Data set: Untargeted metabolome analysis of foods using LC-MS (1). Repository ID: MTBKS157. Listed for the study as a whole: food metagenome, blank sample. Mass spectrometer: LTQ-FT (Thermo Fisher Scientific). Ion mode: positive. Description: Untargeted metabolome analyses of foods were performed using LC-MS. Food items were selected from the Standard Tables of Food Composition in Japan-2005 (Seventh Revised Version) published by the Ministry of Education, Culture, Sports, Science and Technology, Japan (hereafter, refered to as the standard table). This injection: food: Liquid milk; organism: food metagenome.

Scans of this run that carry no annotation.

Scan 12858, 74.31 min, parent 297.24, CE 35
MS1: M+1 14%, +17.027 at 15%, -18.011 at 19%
"Ion m/z","abundance"
"279.153","100"
"239.282","12"
"255.236","6"
"288.300","3"
"169.058","3"
"196.985","3"
"151.130","3"
"243.075","3"
"221.213","3"
"251.089","3"
"241.150","3"
"253.212","2"
"269.157","2"
"237.110","2"

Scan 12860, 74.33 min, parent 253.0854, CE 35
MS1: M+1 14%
"Ion m/z","abundance"
"151.003","100"
"253.084","70"
"151.966","23"
"238.025","18"
"239.033","18"
"235.166","12"
"225.213","6"
"135.163","5"
"224.001","4"
"179.126","4"
"171.114","4"
"168.192","4"
"194.021","3"
"128.940","3"

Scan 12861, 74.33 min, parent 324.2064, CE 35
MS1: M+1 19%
"Ion m/z","abundance"
"268.154","100"
"212.072","3"

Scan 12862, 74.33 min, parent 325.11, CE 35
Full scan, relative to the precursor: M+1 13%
"Ion m/z","abundance"
"268.134","100"
"269.197","70"
"288.836","21"
"307.205","17"
"212.250","4"
"270.981","4"
"267.271","2"

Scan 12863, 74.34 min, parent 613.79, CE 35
"Ion m/z","abundance"
"568.290","100"
"331.155","92"
"332.020","64"
"524.101","51"
"541.094","47"
"591.688","45"
"581.184","31"
"415.209","23"
"583.254","22"
"569.525","19"
"221.054","17"

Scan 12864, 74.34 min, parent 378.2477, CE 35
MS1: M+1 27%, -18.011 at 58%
"Ion m/z","abundance"
"360.154","100"
"361.414","61"
"145.053","39"
"195.120","31"
"329.367","23"
"322.397","22"
"369.370","20"
"309.355","18"
"341.799","17"
"241.294","16"
"332.019","15"
"180.809","14"
"112.873","13"
"311.305","13"

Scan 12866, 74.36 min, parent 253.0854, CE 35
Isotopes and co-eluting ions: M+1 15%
"Ion m/z","abundance"
"151.021","100"
"238.191","37"
"225.105","29"
"235.076","26"
"196.988","15"
"128.976","13"
"167.047","7"
"239.236","7"
"141.184","5"
"152.083","5"
"217.136","4"
"113.081","4"
"169.167","3"
"249.972","3"

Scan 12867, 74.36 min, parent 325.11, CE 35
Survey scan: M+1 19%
"Ion m/z","abundance"
"268.149","100"
"269.271","60"
"307.146","21"
"289.047","18"
"212.097","4"
"258.952","4"
"271.124","4"

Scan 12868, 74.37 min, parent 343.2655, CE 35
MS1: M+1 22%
"Ion m/z","abundance"
"325.238","100"
"307.026","3"

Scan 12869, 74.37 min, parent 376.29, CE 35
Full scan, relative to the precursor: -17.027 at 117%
"Ion m/z","abundance"
"341.367","100"
"359.130","100"
"358.098","67"
"345.302","24"
"237.209","18"
"195.033","16"
"171.090","11"
"273.319","11"
"142.975","10"
"330.123","10"
"183.023","10"
"135.104","10"
"304.239","10"
"234.263","8"

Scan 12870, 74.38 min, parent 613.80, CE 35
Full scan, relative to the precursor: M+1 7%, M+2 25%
"Ion m/z","abundance"
"604.219","100"
"595.189","89"
"606.109","80"
"597.398","76"
"569.462","66"
"426.221","45"
"596.364","38"
"308.821","27"
"577.970","25"
"469.247","24"
"556.733","22"
"436.868","22"
"464.211","18"
"568.107","14"

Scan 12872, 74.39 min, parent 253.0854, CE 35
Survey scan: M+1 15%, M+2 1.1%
"Ion m/z","abundance"
"151.015","100"
"152.050","69"
"236.237","27"
"218.279","21"
"225.138","19"
"108.071","14"
"130.148","14"
"231.945","13"
"167.064","12"
"161.146","10"
"147.032","10"
"245.071","8"
"185.067","7"
"237.172","7"

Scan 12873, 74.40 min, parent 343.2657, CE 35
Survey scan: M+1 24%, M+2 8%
"Ion m/z","abundance"
"325.248","100"
"294.013","2"

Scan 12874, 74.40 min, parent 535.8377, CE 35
"Ion m/z","abundance"
"498.741","100"
"517.417","99"
"445.082","83"
"495.131","74"
"329.880","67"
"514.080","44"
"224.930","26"
"423.098","26"
"465.006","25"
"328.827","25"
"490.312","23"
"499.554","22"
"307.015","21"
"436.153","15"

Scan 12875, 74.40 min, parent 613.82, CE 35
"Ion m/z","abundance"
"595.677","100"
"524.047","78"
"551.942","44"
"539.741","43"
"311.029","38"
"577.271","37"
"509.122","34"
"549.393","32"
"475.290","30"
"393.085","26"
"594.788","23"
"364.918","19"

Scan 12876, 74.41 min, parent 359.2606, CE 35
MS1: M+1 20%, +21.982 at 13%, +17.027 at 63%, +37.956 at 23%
"Ion m/z","abundance"
"342.102","100"
"275.239","44"
"325.067","41"
"235.118","32"
"311.154","29"
"343.128","28"
"205.032","28"
"249.164","19"
"289.361","18"
"307.184","18"
"349.801","18"
"293.226","16"
"324.377","16"
"341.380","16"

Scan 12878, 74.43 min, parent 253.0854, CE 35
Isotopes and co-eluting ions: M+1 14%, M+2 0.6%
"Ion m/z","abundance"
"150.991","100"
"238.057","30"
"239.137","26"
"152.116","22"
"235.150","12"
"224.990","10"
"195.003","9"
"236.118","6"
"123.940","5"
"130.014","4"
"225.891","4"
"213.141","4"
"167.195","4"
"179.067","4"

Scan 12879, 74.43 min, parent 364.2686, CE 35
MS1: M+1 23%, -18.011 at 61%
"Ion m/z","abundance"
"305.245","100"
"346.215","82"
"347.326","64"
"319.860","50"
"355.138","27"
"318.883","27"
"343.065","18"
"320.684","17"
"302.830","15"
"203.185","12"
"201.171","11"
"197.163","11"
"323.287","11"
"165.138","10"

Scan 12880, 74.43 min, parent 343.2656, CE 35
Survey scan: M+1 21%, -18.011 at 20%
"Ion m/z","abundance"
"325.278","100"
"307.278","2"

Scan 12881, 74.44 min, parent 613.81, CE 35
"Ion m/z","abundance"
"315.393","100"
"596.369","83"
"595.393","54"
"568.949","29"
"478.922","26"
"331.347","26"
"270.905","26"
"566.191","23"
"586.084","22"
"279.048","21"
"541.601","19"
"488.088","17"
"490.260","15"
"240.932","15"

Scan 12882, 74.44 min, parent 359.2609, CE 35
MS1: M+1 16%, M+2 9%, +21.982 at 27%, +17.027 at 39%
"Ion m/z","abundance"
"342.207","100"
"311.144","28"
"275.202","22"
"235.296","21"
"325.347","20"
"343.212","17"
"329.226","16"
"207.182","14"
"241.240","13"
"306.767","11"
"267.839","10"
"219.069","10"
"193.137","9"
"217.150","9"

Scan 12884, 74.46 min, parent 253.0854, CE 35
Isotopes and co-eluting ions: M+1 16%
"Ion m/z","abundance"
"150.986","100"
"152.056","33"
"225.262","11"
"238.083","11"
"235.022","8"
"128.993","7"
"217.172","7"
"236.158","7"
"165.037","5"
"212.849","5"
"211.050","4"
"181.837","4"
"238.926","4"
"119.126","4"

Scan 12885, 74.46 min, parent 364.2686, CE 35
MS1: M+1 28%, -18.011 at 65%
"Ion m/z","abundance"
"346.298","100"
"347.316","57"
"305.222","56"
"177.194","23"
"202.939","17"
"299.338","16"
"340.731","16"
"354.667","15"
"104.993","14"
"179.160","12"
"108.893","12"
"126.907","11"
"219.148","10"
"149.016","9"

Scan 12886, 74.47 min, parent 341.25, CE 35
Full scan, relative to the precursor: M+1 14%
"Ion m/z","abundance"
"323.316","100"
"246.974","5"
"121.014","4"
"134.957","3"
"313.299","3"
"282.986","3"
"295.304","2"
"299.775","2"
"159.015","2"
"157.122","2"

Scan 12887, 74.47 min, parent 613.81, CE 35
"Ion m/z","abundance"
"595.042","100"
"358.370","44"
"396.797","30"
"280.916","27"
"597.254","26"
"603.988","24"
"337.364","18"
"576.710","17"
"595.963","14"
"325.091","10"
"433.345","9"
"568.216","9"
"596.584","8"
"577.444","7"

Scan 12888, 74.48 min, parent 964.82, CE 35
"Ion m/z","abundance"
"943.210","100"
"952.361","20"
"713.667","20"

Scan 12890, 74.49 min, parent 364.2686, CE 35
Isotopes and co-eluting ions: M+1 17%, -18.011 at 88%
"Ion m/z","abundance"
"347.067","100"
"305.131","96"
"346.134","96"
"328.747","27"
"202.989","25"
"273.983","19"
"312.211","18"
"122.954","17"
"160.927","14"
"188.966","12"
"275.280","12"
"233.194","11"
"354.821","11"
"277.157","11"

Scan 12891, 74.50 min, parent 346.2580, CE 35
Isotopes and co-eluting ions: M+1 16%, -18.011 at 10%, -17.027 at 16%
"Ion m/z","abundance"
"293.125","100"
"275.244","97"
"328.261","96"
"251.086","64"
"315.179","64"
"241.009","59"
"213.250","46"
"123.166","38"
"329.154","37"
"257.257","36"
"311.112","35"
"172.917","35"
"184.223","35"
"203.143","31"

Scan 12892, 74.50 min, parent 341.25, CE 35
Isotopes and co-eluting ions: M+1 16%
"Ion m/z","abundance"
"323.239","100"
"305.258","4"
"299.293","3"
"147.057","3"
"222.992","3"
"189.135","2"

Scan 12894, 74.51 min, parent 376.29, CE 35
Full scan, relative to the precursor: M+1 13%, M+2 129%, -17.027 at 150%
"Ion m/z","abundance"
"359.235","100"
"358.190","88"
"254.915","60"
"327.390","46"
"322.294","40"
"313.096","34"
"254.040","30"
"155.103","24"
"340.041","24"
"330.375","23"
"322.956","19"
"262.312","18"
"345.244","8"

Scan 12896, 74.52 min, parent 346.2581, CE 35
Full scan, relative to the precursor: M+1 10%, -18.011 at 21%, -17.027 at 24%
"Ion m/z","abundance"
"328.255","100"
"310.776","93"
"293.173","90"
"241.204","45"
"329.211","30"
"253.114","28"
"235.043","26"
"227.131","22"
"223.124","20"
"315.109","19"
"183.161","19"
"297.169","18"
"219.202","16"
"221.020","15"

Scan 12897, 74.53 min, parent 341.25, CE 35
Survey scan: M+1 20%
"Ion m/z","abundance"
"323.357","100"
"247.221","5"
"299.264","3"
"295.094","2"

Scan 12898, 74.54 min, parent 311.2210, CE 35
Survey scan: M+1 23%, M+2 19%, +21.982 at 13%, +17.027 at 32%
"Ion m/z","abundance"
"293.191","100"
"255.122","27"
"237.106","15"
"253.157","4"

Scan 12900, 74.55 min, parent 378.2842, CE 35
"Ion m/z","abundance"
"360.184","100"
"361.110","40"
"342.831","27"
"288.973","15"
"111.095","11"
"186.994","10"
"185.124","9"
"215.934","9"
"123.058","9"
"219.095","8"
"311.028","8"
"225.163","7"
"241.151","7"
"139.032","7"

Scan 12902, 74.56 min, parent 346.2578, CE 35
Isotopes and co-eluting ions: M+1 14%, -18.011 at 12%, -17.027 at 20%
"Ion m/z","abundance"
"328.225","100"
"310.182","73"
"297.231","59"
"241.204","57"
"329.118","55"
"249.233","53"
"254.970","45"
"235.071","37"
"209.101","32"
"279.324","31"
"315.028","26"
"311.240","22"
"197.116","22"
"123.115","20"

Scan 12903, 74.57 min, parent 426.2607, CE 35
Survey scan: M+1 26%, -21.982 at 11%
"Ion m/z","abundance"
"408.167","100"
"285.348","44"
"339.356","2"
"377.218","2"
"197.919","2"
"365.319","2"

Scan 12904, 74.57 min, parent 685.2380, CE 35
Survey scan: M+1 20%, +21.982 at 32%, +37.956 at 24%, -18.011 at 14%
"Ion m/z","abundance"
"599.569","100"
"430.810","59"
"518.074","56"
"666.067","50"
"649.488","45"
"636.962","41"
"639.606","36"
"514.297","36"
"402.495","30"
"475.365","19"

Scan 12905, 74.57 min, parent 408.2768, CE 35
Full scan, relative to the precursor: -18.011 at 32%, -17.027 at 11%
"Ion m/z","abundance"
"390.353","100"
"323.280","89"
"337.283","43"
"341.345","42"
"318.951","40"
"358.966","32"
"245.266","26"
"354.968","21"
"321.321","20"
"367.266","20"
"227.195","16"
"391.204","15"
"281.181","15"
"279.263","13"

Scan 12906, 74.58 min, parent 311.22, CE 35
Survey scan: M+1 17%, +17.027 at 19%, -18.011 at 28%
"Ion m/z","abundance"
"293.151","100"
"255.109","23"
"237.152","10"
"275.258","6"
"253.233","3"

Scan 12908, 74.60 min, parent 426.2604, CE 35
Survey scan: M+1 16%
"Ion m/z","abundance"
"408.187","100"
"385.060","3"
"409.312","2"

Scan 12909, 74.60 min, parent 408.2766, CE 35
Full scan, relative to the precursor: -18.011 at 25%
"Ion m/z","abundance"
"390.446","100"
"318.941","38"
"337.337","35"
"391.284","27"
"343.161","24"
"398.828","24"
"372.871","19"
"355.351","19"
"279.312","16"
"149.123","15"
"243.095","14"
"388.733","9"
"201.031","9"
"157.065","7"

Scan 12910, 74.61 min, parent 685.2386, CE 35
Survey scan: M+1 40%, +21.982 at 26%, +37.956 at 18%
"Ion m/z","abundance"
"661.530","100"
"251.126","82"
"659.203","68"
"665.758","57"
"625.271","44"
"448.452","22"
"310.968","20"
"572.998","18"

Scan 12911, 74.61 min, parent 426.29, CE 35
"Ion m/z","abundance"
"408.141","100"
"285.263","39"
"409.224","5"
"253.210","2"

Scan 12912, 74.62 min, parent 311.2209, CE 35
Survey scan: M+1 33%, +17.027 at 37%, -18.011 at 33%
"Ion m/z","abundance"
"293.115","100"
"255.010","18"
"237.118","11"
"275.255","7"
"253.214","4"

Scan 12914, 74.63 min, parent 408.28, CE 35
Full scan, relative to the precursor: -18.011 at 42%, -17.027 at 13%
"Ion m/z","abundance"
"391.182","100"
"355.292","60"
"279.313","59"
"390.449","45"
"237.097","23"
"318.987","20"
"253.293","18"
"323.133","16"
"341.176","13"
"359.296","12"
"363.927","12"
"356.994","12"
"255.151","11"
"373.046","8"

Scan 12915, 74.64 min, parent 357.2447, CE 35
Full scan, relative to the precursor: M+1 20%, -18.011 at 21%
"Ion m/z","abundance"
"341.252","100"
"251.285","32"
"342.253","6"
"186.940","6"
"197.147","4"
"150.171","3"
"312.179","3"
"172.848","2"
"201.178","2"

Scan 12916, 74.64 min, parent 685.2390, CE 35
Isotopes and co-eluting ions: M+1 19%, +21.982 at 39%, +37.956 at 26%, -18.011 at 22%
"Ion m/z","abundance"
"597.786","100"
"334.699","56"
"667.817","32"
"649.823","29"
"459.112","11"
"192.060","11"

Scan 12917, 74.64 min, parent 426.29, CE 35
"Ion m/z","abundance"
"408.177","100"
"285.256","29"
"409.314","5"
"410.746","3"
"365.274","2"

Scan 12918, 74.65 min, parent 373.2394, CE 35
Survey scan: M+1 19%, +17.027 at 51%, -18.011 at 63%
"Ion m/z","abundance"
"355.220","100"
"326.761","16"
"363.893","16"
"279.274","14"
"265.292","12"
"284.969","11"
"239.084","11"
"356.229","9"
"338.181","9"
"183.088","6"
"225.135","5"
"184.957","5"
"145.129","4"
"199.016","4"

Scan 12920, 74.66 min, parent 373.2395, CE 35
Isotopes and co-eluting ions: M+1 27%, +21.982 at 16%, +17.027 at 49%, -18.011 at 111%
"Ion m/z","abundance"
"355.188","100"
"279.278","12"
"326.836","11"
"183.211","10"
"337.287","10"
"339.757","6"
"281.153","5"
"301.154","5"
"283.286","4"
"170.935","4"
"346.681","4"
"345.140","4"
"315.136","3"
"364.081","3"

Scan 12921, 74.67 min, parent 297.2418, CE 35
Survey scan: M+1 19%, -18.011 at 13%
"Ion m/z","abundance"
"279.171","100"
"239.187","10"
"261.135","10"
"255.297","9"
"197.044","7"
"223.202","5"
"219.229","2"
"257.180","2"
"221.063","2"
"233.229","2"
"183.135","2"

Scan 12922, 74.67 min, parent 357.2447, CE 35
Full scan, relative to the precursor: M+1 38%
"Ion m/z","abundance"
"341.236","100"
"251.258","10"
"320.917","6"
"315.982","4"
"350.151","4"
"341.872","3"
"265.282","3"
"137.053","3"
"261.906","3"
"291.218","2"

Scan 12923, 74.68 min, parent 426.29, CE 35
"Ion m/z","abundance"
"408.142","100"
"285.342","44"
"365.150","4"
"322.000","3"
"408.772","3"
"391.232","2"

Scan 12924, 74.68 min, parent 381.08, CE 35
"Ion m/z","abundance"
"363.334","100"
"362.408","22"
"346.393","20"
"264.297","17"
"267.278","9"
"265.271","8"
"253.221","7"
"308.947","7"
"321.263","7"
"283.273","7"
"326.953","6"
"305.318","6"
"268.275","6"
"336.831","6"

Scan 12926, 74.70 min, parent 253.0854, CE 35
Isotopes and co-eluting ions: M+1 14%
"Ion m/z","abundance"
"151.013","100"
"235.201","30"
"225.171","19"
"185.068","17"
"128.991","11"
"238.144","9"
"152.069","8"
"197.184","7"
"183.025","6"
"179.029","5"
"211.081","5"
"180.006","4"
"190.938","3"
"217.120","3"

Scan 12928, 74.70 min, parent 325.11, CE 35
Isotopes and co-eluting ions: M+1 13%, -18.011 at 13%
"Ion m/z","abundance"
"268.166","100"
"269.245","55"
"288.814","16"
"307.234","15"
"212.047","4"
"270.979","3"
"222.853","2"

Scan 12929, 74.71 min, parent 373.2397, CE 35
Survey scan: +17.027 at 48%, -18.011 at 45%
"Ion m/z","abundance"
"355.263","100"
"337.374","16"
"279.348","15"
"281.218","15"
"319.222","12"
"299.200","8"
"282.695","7"
"211.099","6"
"264.979","5"
"259.108","4"
"197.190","3"
"313.368","3"
"332.194","3"
"253.260","3"

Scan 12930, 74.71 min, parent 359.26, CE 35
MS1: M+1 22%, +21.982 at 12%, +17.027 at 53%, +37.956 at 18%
"Ion m/z","abundance"
"341.276","100"
"251.195","10"
"322.962","9"
"265.169","6"
"350.821","4"
"241.939","3"
"263.042","3"
"273.284","3"
"257.187","3"
"149.029","2"
"247.245","2"
"313.347","2"
"209.032","2"
"290.974","2"

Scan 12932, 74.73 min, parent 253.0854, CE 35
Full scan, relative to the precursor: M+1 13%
"Ion m/z","abundance"
"151.038","100"
"235.159","24"
"238.042","21"
"225.169","16"
"129.149","8"
"151.994","8"
"197.046","8"
"155.110","6"
"226.040","5"
"167.085","5"
"211.031","4"
"207.137","4"
"181.781","4"
"209.228","3"

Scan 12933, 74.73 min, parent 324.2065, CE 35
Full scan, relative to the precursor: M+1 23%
"Ion m/z","abundance"
"268.232","100"
"212.162","3"
